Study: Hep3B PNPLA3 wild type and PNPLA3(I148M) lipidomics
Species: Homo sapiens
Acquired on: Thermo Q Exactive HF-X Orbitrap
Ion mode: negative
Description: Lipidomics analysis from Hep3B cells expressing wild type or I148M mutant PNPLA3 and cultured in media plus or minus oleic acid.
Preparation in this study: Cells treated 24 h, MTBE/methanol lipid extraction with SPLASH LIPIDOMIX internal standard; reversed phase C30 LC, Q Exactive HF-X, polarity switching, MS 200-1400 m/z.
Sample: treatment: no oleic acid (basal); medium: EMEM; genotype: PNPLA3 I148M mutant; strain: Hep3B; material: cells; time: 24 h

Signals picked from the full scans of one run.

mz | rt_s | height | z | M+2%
709.544 | 914 | 5.9e4 | 1 | -
689.536 | 914 | 4.8e4 | - | -
814.643 | 915 | 2.0e5 | 1 | 13
702.545 | 915 | 9.7e4 | 1 | -
1395.872 | 915 | 6.2e4 | 1 | 37
733.545 | 916 | 4.3e4 | - | -
1016.726 | 917 | 2.2e5 | 1 | 25
864.574 | 917 | 1.0e5 | 1 | -
835.606 | 918 | 1.6e5 | 1 | -
934.656 | 918 | 8.3e4 | 1 | -
826.560 | 918 | 7.9e4 | - | -
1208.789 | 918 | 7.1e4 | 1 | -
1187.750 | 918 | 6.7e4 | 1 | -
801.532 | 918 | 4.3e4 | - | -
1068.687 | 919 | 1.4e5 | 1 | 28
890.588 | 919 | 8.2e4 | 1 | -
700.611 | 919 | 6.1e4 | 1 | -
596.562 | 919 | 5.9e4 | - | -
936.668 | 919 | 4.6e4 | - | -
214.485 | 919 | 4.5e4 | - | -
664.551 | 919 | 4.0e4 | - | -
938.656 | 920 | 3.0e5 | 1 | 15
768.597 | 920 | 6.3e4 | - | -
824.663 | 921 | 3.1e5 | 1 | 18
1032.721 | 921 | 1.9e5 | 1 | 24
869.678 | 921 | 1.8e5 | - | -
861.639 | 921 | 6.0e4 | 1 | -
694.561 | 921 | 4.5e4 | - | -
887.655 | 921 | 4.5e4 | 1 | -
894.622 | 922 | 6.1e4 | - | -
348.954 | 922 | 5.0e4 | - | -
820.589 | 923 | 2.1e5 | 1 | -
275.076 | 923 | 4.1e4 | - | -
206.942 | 923 | 3.8e4 | - | -
1534.898 | 923 | 6.6e4 | 1 | -
1078.707 | 923 | 3.9e4 | - | -
872.638 | 924 | 1.8e5 | 1 | -
430.069 | 924 | 5.0e4 | - | -
216.879 | 925 | 8.5e4 | - | -
647.466 | 926 | 8.7e4 | - | -
847.626 | 927 | 2.3e5 | - | -
821.611 | 927 | 5.5e4 | - | -
1044.857 | 927 | 4.5e4 | - | -
910.655 | 928 | 1.1e5 | - | -
860.590 | 928 | 9.0e4 | - | -
811.580 | 928 | 6.5e4 | - | -
914.550 | 928 | 6.1e4 | 1 | -
839.619 | 928 | 5.6e4 | - | -
1255.772 | 928 | 4.7e4 | 1 | -
990.710 | 929 | 2.3e5 | 1 | 21
846.563 | 929 | 1.4e5 | 1 | -
1246.765 | 929 | 1.1e5 | 1 | 50
923.656 | 929 | 3.8e4 | - | -
1369.857 | 930 | 3.7e5 | 1 | 34
808.587 | 930 | 2.8e5 | 1 | -
840.658 | 930 | 2.2e5 | 1 | 15
762.601 | 930 | 2.0e5 | 1 | -
1331.817 | 930 | 1.3e5 | 1 | 33
908.642 | 930 | 1.2e5 | 1 | -
1437.843 | 930 | 7.4e4 | 1 | 36
1132.774 | 930 | 3.9e4 | - | -
678.604 | 931 | 2.8e5 | 1 | 12
681.579 | 931 | 2.0e5 | 1 | -
654.560 | 931 | 1.8e5 | - | -
859.587 | 931 | 1.5e5 | - | -
618.583 | 931 | 1.4e5 | 1 | -
868.604 | 931 | 1.3e5 | 1 | 18
820.608 | 931 | 1.2e5 | - | -
1399.806 | 931 | 4.0e4 | - | -
212.910 | 932 | 1.7e5 | - | -
730.576 | 932 | 1.0e5 | 1 | -
848.624 | 932 | 1.0e5 | 1 | -
912.650 | 932 | 8.4e4 | 1 | -
202.928 | 932 | 5.4e4 | - | -
1463.333 | 932 | 4.6e4 | 1 | -
750.587 | 932 | 4.2e4 | - | -
919.628 | 932 | 4.2e4 | 1 | -
622.578 | 933 | 1.8e5 | 1 | -
690.566 | 933 | 1.6e5 | 1 | -
1182.773 | 933 | 1.2e5 | 1 | -
244.900 | 933 | 4.7e4 | - | -
1401.882 | 933 | 4.0e4 | 1 | -
790.597 | 934 | 5.4e4 | - | -
655.563 | 935 | 1.9e5 | 1 | -
592.567 | 935 | 1.1e5 | - | -
752.551 | 935 | 8.7e4 | 1 | -
783.639 | 935 | 4.3e4 | - | -
628.544 | 935 | 2.0e5 | 1 | 29
816.613 | 936 | 1.3e5 | - | -
1425.883 | 936 | 1.2e5 | 1 | 47
271.016 | 937 | 2.3e5 | - | -
300.096 | 937 | 1.2e5 | - | -
678.549 | 937 | 9.2e4 | - | -
1192.794 | 938 | 1.6e5 | 1 | 29
1154.777 | 938 | 1.1e5 | 1 | -
241.996 | 938 | 1.1e5 | - | -
314.112 | 938 | 4.5e4 | - | -
1052.693 | 939 | 3.3e5 | 1 | 30
769.624 | 939 | 2.7e5 | 1 | -
866.629 | 939 | 1.5e5 | 1 | -
703.590 | 939 | 6.2e4 | - | -
229.906 | 939 | 4.2e4 | - | -
362.875 | 939 | 4.1e4 | - | -
1016.725 | 940 | 3.0e5 | 1 | 30
892.644 | 940 | 2.7e5 | 1 | -
940.606 | 940 | 6.7e4 | - | -
890.694 | 941 | 8.0e4 | - | -
329.233 | 941 | 6.2e4 | - | -
690.949 | 941 | 5.2e4 | - | -
202.939 | 941 | 5.1e4 | - | -
595.324 | 941 | 4.5e4 | - | -
810.602 | 942 | 2.4e5 | 1 | -
214.480 | 942 | 1.4e5 | - | -
776.641 | 942 | 1.3e5 | - | -
990.647 | 942 | 1.1e5 | 1 | -
1163.750 | 942 | 9.9e4 | - | -
650.517 | 942 | 5.0e4 | - | -
681.612 | 942 | 4.8e4 | - | -
764.603 | 943 | 3.1e5 | 1 | -
652.589 | 943 | 2.6e5 | 1 | -
720.576 | 943 | 2.1e5 | 1 | -
871.663 | 943 | 1.8e5 | - | -
696.614 | 943 | 1.8e5 | 1 | -
731.622 | 943 | 1.5e5 | - | -
481.332 | 943 | 1.5e5 | - | -
915.635 | 943 | 8.9e4 | - | -
629.442 | 943 | 8.1e4 | - | -
302.833 | 943 | 5.4e4 | - | -
984.628 | 943 | 5.0e4 | - | -
242.994 | 943 | 4.1e4 | - | -
326.188 | 943 | 4.1e4 | - | -
592.568 | 944 | 1.6e5 | 1 | -
783.613 | 944 | 9.6e4 | - | -
1056.624 | 944 | 9.5e4 | - | -
754.576 | 944 | 6.8e4 | - | -
842.631 | 944 | 5.5e4 | - | -
221.154 | 944 | 5.3e4 | - | -
727.599 | 944 | 4.9e4 | - | -
1061.637 | 945 | 2.7e5 | 1 | -
761.639 | 945 | 2.5e5 | 1 | -
747.616 | 945 | 2.3e5 | - | -
693.652 | 945 | 2.2e5 | 1 | -
1129.624 | 945 | 1.5e5 | 1 | -
796.587 | 945 | 1.4e5 | - | -
780.592 | 945 | 8.1e4 | - | -
865.043 | 945 | 7.4e4 | - | -
1077.608 | 945 | 7.3e4 | - | -
1197.612 | 945 | 7.3e4 | - | -
943.712 | 945 | 6.8e4 | - | -
1164.753 | 945 | 6.5e4 | - | -
926.614 | 945 | 5.9e4 | - | -
214.419 | 945 | 5.5e4 | - | -
893.694 | 945 | 5.0e4 | - | -
699.496 | 945 | 4.9e4 | - | -
1095.853 | 946 | 2.4e5 | 1 | 33
777.635 | 946 | 2.3e5 | 1 | 18
811.581 | 946 | 1.3e5 | 1 | -
1009.624 | 946 | 7.7e4 | - | -
666.510 | 946 | 7.3e4 | - | -
1039.643 | 946 | 6.1e4 | - | -
1075.885 | 946 | 6.0e4 | - | -
658.477 | 946 | 5.0e4 | - | -
214.670 | 946 | 4.7e4 | - | -
791.607 | 946 | 4.1e4 | - | -
299.259 | 946 | 3.9e4 | - | -
792.613 | 946 | 2.7e5 | - | -
709.646 | 946 | 2.2e5 | 1 | -
1670.352 | 946 | 2.0e5 | 1 | 68
847.649 | 946 | 1.7e5 | 1 | 46
988.636 | 946 | 1.7e5 | 1 | -
769.571 | 946 | 1.6e5 | - | -
874.668 | 946 | 1.5e5 | - | -
1055.620 | 946 | 1.4e5 | - | -
971.656 | 946 | 1.1e5 | 1 | -
1738.338 | 946 | 8.4e4 | 1 | -
795.588 | 946 | 7.7e4 | - | -
960.671 | 946 | 7.4e4 | 1 | -
1191.594 | 946 | 7.2e4 | - | -
1051.827 | 946 | 7.1e4 | - | -
294.179 | 946 | 6.9e4 | - | -
841.626 | 946 | 5.8e4 | - | -
584.533 | 946 | 4.3e4 | - | -
677.545 | 947 | 2.0e5 | - | -
701.584 | 947 | 1.5e5 | 1 | -
473.282 | 947 | 1.2e5 | - | -
727.648 | 947 | 9.4e4 | - | -
857.218 | 947 | 9.3e4 | 1 | -
983.841 | 947 | 8.3e4 | - | -
344.979 | 947 | 8.0e4 | - | -
582.530 | 947 | 6.2e4 | - | -
829.590 | 947 | 5.5e4 | - | -
243.160 | 947 | 4.7e4 | - | -
229.108 | 947 | 3.9e4 | - | -
857.751 | 948 | 1.5e5 | - | -
941.637 | 948 | 1.4e5 | 1 | -
1123.608 | 948 | 1.1e5 | 1 | -
850.399 | 948 | 7.3e4 | - | -
207.088 | 948 | 6.8e4 | - | -
744.553 | 948 | 6.4e4 | - | -
1007.898 | 948 | 5.6e4 | 1 | -
1107.630 | 948 | 5.1e4 | - | -
581.138 | 948 | 4.3e4 | - | -
987.633 | 949 | 2.8e5 | - | -
649.514 | 949 | 1.2e5 | 1 | -
214.484 | 949 | 1.1e5 | - | -
840.574 | 950 | 2.8e5 | 1 | -
870.667 | 950 | 2.4e5 | - | -
909.689 | 950 | 7.9e4 | - | -
908.561 | 950 | 7.1e4 | - | -
858.157 | 950 | 6.6e4 | - | -
771.576 | 950 | 5.9e4 | - | -
248.953 | 950 | 5.1e4 | - | -
757.647 | 950 | 5.1e4 | - | -
726.645 | 951 | 2.9e5 | - | -
859.637 | 951 | 7.4e4 | - | -
236.105 | 951 | 6.6e4 | - | -
810.529 | 951 | 6.3e4 | - | -
872.679 | 951 | 6.1e4 | - | -
1120.776 | 951 | 6.0e4 | - | -
825.667 | 951 | 4.8e4 | - | -
944.716 | 951 | 4.8e4 | - | -
1399.866 | 952 | 2.7e5 | 1 | 34
914.590 | 952 | 8.5e4 | - | -
297.162 | 952 | 5.2e4 | - | -
748.619 | 952 | 5.0e4 | - | -
1354.866 | 952 | 4.9e4 | - | -
824.661 | 952 | 4.9e4 | - | -
681.579 | 953 | 3.8e5 | 1 | -
654.560 | 953 | 3.6e5 | 1 | 27
746.571 | 953 | 2.9e5 | 1 | -
778.563 | 953 | 1.7e5 | 1 | -
691.568 | 953 | 1.5e5 | 1 | -
738.586 | 953 | 1.3e5 | 1 | -
1234.764 | 953 | 1.1e5 | 1 | -
670.599 | 953 | 8.4e4 | 1 | -
1477.875 | 953 | 8.1e4 | 1 | -
736.585 | 953 | 7.9e4 | - | -
1190.770 | 953 | 7.6e4 | - | -
474.286 | 953 | 4.5e4 | - | -
814.562 | 953 | 4.5e4 | - | -
885.640 | 953 | 4.0e4 | - | -
716.618 | 954 | 5.5e4 | - | -
834.530 | 954 | 4.9e4 | - | -
846.649 | 954 | 4.7e4 | - | -
229.108 | 954 | 4.0e4 | - | -
782.653 | 955 | 2.8e5 | 1 | -
1198.805 | 955 | 1.2e5 | 1 | -
367.264 | 955 | 1.1e5 | - | -
678.604 | 955 | 8.5e4 | - | -
285.908 | 955 | 4.8e4 | - | -
485.420 | 955 | 4.7e4 | - | -
315.254 | 955 | 3.9e4 | - | -
818.629 | 955 | 2.5e5 | 1 | 25
870.621 | 955 | 2.1e5 | 1 | 36
1290.791 | 955 | 4.9e4 | - | -
880.688 | 955 | 4.2e4 | - | -
1189.765 | 956 | 8.2e4 | - | -
861.595 | 956 | 4.1e4 | - | -
858.628 | 957 | 1.2e5 | - | -
916.601 | 958 | 1.5e5 | 1 | -
868.644 | 959 | 2.0e5 | 1 | -
407.169 | 959 | 7.4e4 | - | -
885.693 | 960 | 7.6e4 | - | -
962.620 | 960 | 5.1e4 | - | -
874.631 | 961 | 2.5e5 | 1 | 21
928.626 | 961 | 1.2e5 | - | -
969.642 | 961 | 5.4e4 | - | -
312.172 | 961 | 4.9e4 | - | -
780.592 | 961 | 4.4e4 | - | -
822.639 | 961 | 4.1e4 | - | -
1644.336 | 961 | 4.0e4 | 1 | -
1035.623 | 962 | 1.1e5 | 1 | -
1103.609 | 962 | 6.1e4 | 1 | -
983.614 | 962 | 4.2e4 | - | -
789.549 | 962 | 4.2e4 | - | -
1277.844 | 963 | 4.8e4 | 1 | -
945.639 | 963 | 4.5e4 | - | -
918.623 | 963 | 1.9e5 | 1 | 21
708.577 | 963 | 1.3e5 | 1 | -
640.589 | 963 | 1.1e5 | 1 | -
954.642 | 963 | 9.0e4 | - | -
821.631 | 963 | 7.9e4 | - | -
1029.605 | 963 | 5.4e4 | 1 | -
856.607 | 963 | 4.9e4 | - | -
440.419 | 963 | 4.2e4 | - | -
962.685 | 963 | 4.0e4 | - | -
771.637 | 964 | 3.4e5 | 1 | 17
883.692 | 964 | 2.8e5 | 1 | -
778.615 | 964 | 2.6e5 | 1 | 14
967.635 | 964 | 2.1e5 | 1 | -
710.627 | 964 | 1.9e5 | 1 | -
888.661 | 964 | 1.8e5 | 1 | -
866.589 | 964 | 1.5e5 | 1 | -
863.646 | 964 | 5.8e4 | - | -
951.677 | 964 | 4.0e4 | - | -
894.660 | 965 | 1.6e5 | 1 | -
786.602 | 965 | 6.1e4 | 1 | -
934.578 | 965 | 6.1e4 | 1 | -
742.575 | 965 | 5.1e4 | - | -
203.060 | 966 | 8.6e4 | - | -
961.619 | 966 | 8.5e4 | - | -
929.629 | 966 | 6.6e4 | - | -
955.645 | 966 | 4.7e4 | - | -
326.187 | 966 | 4.4e4 | - | -
1373.843 | 967 | 4.1e4 | - | -
1044.857 | 967 | 4.1e4 | - | -
695.595 | 968 | 2.4e5 | 1 | -
862.645 | 968 | 2.1e5 | - | -
632.599 | 968 | 1.8e5 | 1 | -
1337.865 | 968 | 1.6e5 | 1 | 32
760.608 | 968 | 1.1e5 | - | -
692.619 | 968 | 1.0e5 | 1 | -
657.474 | 968 | 9.2e4 | - | -
1004.725 | 968 | 6.2e4 | 1 | -
1055.733 | 968 | 5.4e4 | - | -
1470.366 | 968 | 5.2e4 | 1 | -
1540.349 | 968 | 4.4e4 | - | -
1537.348 | 968 | 4.2e4 | - | -
229.144 | 968 | 4.1e4 | - | -
668.576 | 969 | 2.1e5 | 1 | 43
1519.843 | 969 | 6.4e4 | 1 | -
902.610 | 969 | 5.5e4 | - | -
771.577 | 969 | 4.4e4 | - | -
708.615 | 970 | 2.3e5 | 1 | -
792.583 | 970 | 1.6e5 | 1 | 19
662.609 | 970 | 1.3e5 | - | -
742.632 | 970 | 7.4e4 | - | -
1060.751 | 970 | 5.8e4 | 1 | -
1076.889 | 970 | 5.0e4 | - | -
829.590 | 970 | 4.5e4 | - | -
541.483 | 970 | 4.3e4 | - | -
239.128 | 970 | 4.1e4 | - | -
936.671 | 971 | 2.4e5 | 1 | -
958.576 | 971 | 9.6e4 | 1 | -
1150.783 | 971 | 8.0e4 | 1 | -
952.560 | 971 | 4.4e4 | - | -
686.509 | 971 | 4.2e4 | - | -
890.589 | 972 | 2.7e5 | 1 | 29
1264.776 | 972 | 1.4e5 | 1 | 23
808.667 | 972 | 9.6e4 | 1 | -
838.633 | 972 | 4.4e4 | - | -
860.593 | 972 | 8.8e4 | - | -
660.594 | 972 | 5.8e4 | - | -
812.662 | 972 | 4.2e4 | - | -
1510.936 | 973 | 1.2e5 | 1 | 43
1274.795 | 973 | 1.1e5 | 1 | 28
684.615 | 973 | 5.6e4 | 1 | -
1160.803 | 973 | 4.3e4 | 1 | -
764.603 | 974 | 3.0e5 | 1 | 11
752.603 | 974 | 9.0e4 | - | -
696.615 | 975 | 1.3e5 | 1 | -
792.614 | 975 | 5.1e4 | - | -
841.578 | 975 | 4.4e4 | - | -
710.652 | 976 | 6.2e4 | - | -
938.678 | 976 | 5.5e4 | - | -
1307.857 | 977 | 2.5e5 | 1 | 28
778.639 | 977 | 8.1e4 | - | -
928.679 | 978 | 7.3e4 | 1 | -
1055.620 | 978 | 5.8e4 | - | -
640.589 | 979 | 6.4e4 | - | -
900.713 | 979 | 4.2e4 | - | -
559.440 | 979 | 3.9e4 | - | -
868.688 | 979 | 2.7e5 | 1 | 15
830.674 | 979 | 8.4e4 | - | -
721.611 | 979 | 4.0e4 | - | -
772.608 | 980 | 3.4e5 | 1 | 13
993.651 | 980 | 2.4e5 | 1 | 28
894.618 | 980 | 1.3e5 | 1 | 19
642.560 | 980 | 8.1e4 | - | -
1062.641 | 980 | 7.2e4 | 1 | -
669.579 | 980 | 6.8e4 | 1 | -
694.593 | 980 | 5.8e4 | - | -
750.585 | 980 | 5.5e4 | - | -
606.584 | 980 | 5.3e4 | - | -
797.655 | 981 | 2.9e5 | 1 | 29
710.628 | 981 | 1.1e5 | 1 | -
779.620 | 981 | 6.2e4 | - | -
847.649 | 981 | 5.7e4 | 1 | 37
874.664 | 981 | 5.6e4 | 1 | -
941.637 | 981 | 4.8e4 | 1 | -
1034.737 | 982 | 2.6e5 | 1 | 21
748.616 | 982 | 4.0e4 | - | -
1061.638 | 983 | 1.1e5 | - | -
987.634 | 983 | 8.3e4 | 1 | -
666.604 | 983 | 7.1e4 | 1 | -
634.577 | 983 | 6.4e4 | - | -
1197.613 | 983 | 4.5e4 | 1 | -
971.656 | 983 | 4.1e4 | - | -
1051.827 | 984 | 1.1e5 | 1 | -
734.593 | 984 | 7.4e4 | - | -
920.637 | 984 | 4.7e4 | - | -
747.617 | 985 | 1.5e5 | - | -
983.840 | 985 | 1.3e5 | 1 | 26
1123.607 | 985 | 4.5e4 | - | -
988.731 | 985 | 4.1e4 | - | -
850.633 | 986 | 2.0e5 | 1 | 18
1221.820 | 986 | 9.6e4 | 1 | 32
711.560 | 987 | 5.5e4 | - | -
779.550 | 987 | 5.1e4 | - | -
1197.784 | 987 | 5.5e4 | 1 | -
